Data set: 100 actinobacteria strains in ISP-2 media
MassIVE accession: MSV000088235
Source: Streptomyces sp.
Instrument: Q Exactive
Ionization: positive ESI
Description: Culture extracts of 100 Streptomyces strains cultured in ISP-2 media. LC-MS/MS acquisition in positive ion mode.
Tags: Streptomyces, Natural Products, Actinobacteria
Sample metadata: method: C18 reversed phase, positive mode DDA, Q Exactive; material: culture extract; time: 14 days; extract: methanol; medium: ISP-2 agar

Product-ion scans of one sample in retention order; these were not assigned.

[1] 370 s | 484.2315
mz	Int.
101.0599	2
111.0805	2
113.0598	2
121.0649	2
123.0417	3
123.0803	5
139.0756	3
151.0756	27
152.0786	2
193.0860	3
208.0971	7
309.2404	3
346.1265	51
347.1304	4
484.2311	100

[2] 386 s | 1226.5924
mz	Int.
217.8453	2
241.7860	2
247.3027	2
347.8206	2
395.4094	2
466.1870	2
484.2041	4
570.2222	3
688.2944	3
745.3156	6
814.3398	3
815.3209	7
832.3464	31
891.9607	2
947.3732	5
1019.3874	3
1138.5833	3
1182.5720	5
1185.0215	2
1208.5812	6
1209.5763	3
1221.1627	3
1226.5923	100

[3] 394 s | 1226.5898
mz	Int.
116.9097	2
141.1295	1
147.9718	2
180.0012	2
184.8323	2
192.8476	1
312.1895	2
419.9666	2
465.6576	2
491.0782	2
556.1998	2
610.7882	2
674.2758	3
688.0264	2
717.4913	2
731.2986	4
735.8794	2
762.3704	2
782.3096	3
801.3015	8
802.3043	2
818.3301	39
819.3311	7
909.9230	2
933.3557	7
1139.5684	3
1167.5511	2
1182.5753	8
1198.1218	2
1208.5760	3
1209.5781	3
1226.5916	100

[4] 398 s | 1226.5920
mz	Int.
438.2068	2
556.2025	3
587.2437	2
674.2753	5
731.2990	5
800.3213	4
801.3043	7
818.3298	43
819.3293	5
887.3541	2
915.3444	2
916.3398	1
933.3582	6
934.3620	2
1097.5507	1
1138.5822	3
1139.5612	3
1167.5543	2
1182.5669	4
1183.5714	2
1208.5800	6
1209.5715	2
1226.5919	100

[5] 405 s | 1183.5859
mz	Int.
116.9313	2
197.8951	2
219.1444	2
237.9354	2
298.1997	2
312.1784	3
334.1508	2
419.3932	2
556.2070	3
560.9885	3
646.2855	3
652.7543	2
731.2949	5
775.3234	50
776.3278	6
890.3505	6
905.2700	2
966.6202	2
1011.2925	2
1139.5601	5
1165.5743	5
1183.5865	100

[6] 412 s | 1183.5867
mz	Int.
103.0362	3
379.2615	3
420.6727	3
593.8713	3
716.5283	3
745.4440	3
775.3239	53
776.3303	8
890.3503	6
1020.4130	3
1040.5288	4
1131.1975	3
1136.3245	3
1139.5712	3
1155.5917	3
1165.5663	5
1183.5853	100

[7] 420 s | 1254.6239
mz	Int.
112.8940	2
123.0808	2
129.0558	2
278.0233	2
395.9515	2
418.2141	2
452.4263	2
560.9579	2
570.2161	3
645.7054	2
671.2755	3
688.2917	4
689.2851	2
745.3173	4
814.3345	3
815.3197	6
832.3461	34
832.4249	2
901.3685	2
909.7134	2
912.3425	3
929.8090	2
947.3756	4
963.0062	2
1067.5435	2
1094.5552	2
1111.5634	4
1167.5966	4
1195.5918	2
1210.5985	4
1236.6146	3
1243.3419	2
1254.6240	100

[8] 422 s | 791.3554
mz	Int.
167.0704	5
177.0550	4
181.0499	4
192.0821	100
193.0861	20
198.0760	5
207.1019	18
267.1021	3
332.1297	15
356.1291	5
358.1443	6
368.1300	4
398.1760	9
401.1879	6
551.2566	3
559.2247	8
560.2070	10
577.2356	8
578.2180	10
607.2829	28
608.2823	4
625.2928	31
626.2956	5
755.3331	3

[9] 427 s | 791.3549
mz	Int.
167.0706	6
177.0537	4
181.0493	3
192.0820	100
193.0859	13
195.0653	3
198.0762	4
207.1016	15
332.1296	15
356.1291	4
358.1454	6
368.1301	4
398.1768	7
401.1870	5
551.2563	4
559.2236	9
560.2076	12
577.2355	9
578.2181	11
607.2817	24
625.2927	24
626.2965	5
755.3344	4

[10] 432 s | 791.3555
mz	Int.
107.0492	9
121.0284	9
123.0805	10
152.0708	9
163.0393	11
167.0704	11
180.0657	8
181.0497	29
189.0546	9
192.0822	33
193.0861	83
198.0762	26
207.1016	9
217.0860	13
219.1019	8
257.1177	18
260.1285	10
278.1388	26
287.1640	14
302.0822	18
332.1296	100
333.1333	10
389.1746	12
401.1382	15
407.1856	8
418.1650	25
419.1480	13
431.1852	15
436.1760	37
437.1583	24
448.2112	8
449.1941	14
454.1868	16
466.2226	21
480.1823	11
625.2916	11

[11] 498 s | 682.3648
mz	Int.
113.0596	5
115.0755	4
123.0417	24
123.0805	7
125.1032	3
133.1012	4
137.0570	6
193.0835	5
195.0993	5
197.0783	7
209.0787	6
211.0941	5
253.1050	4
255.1205	5
337.0228	3
412.6865	3
473.9009	4
496.2689	9
525.1818	24
526.1829	6
527.1858	6
528.1890	4
551.3283	4
552.3296	13
554.0443	4
561.2576	4
581.2431	100
582.2462	17
583.2488	4
584.2513	12
585.2561	7
608.3951	6
637.3054	44
638.3086	12
640.3151	4
654.1743	4

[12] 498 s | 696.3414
mz	Int.
393.0867	3
525.1805	28
526.1837	3
581.2433	100
582.2462	15
637.3058	28
638.3092	6
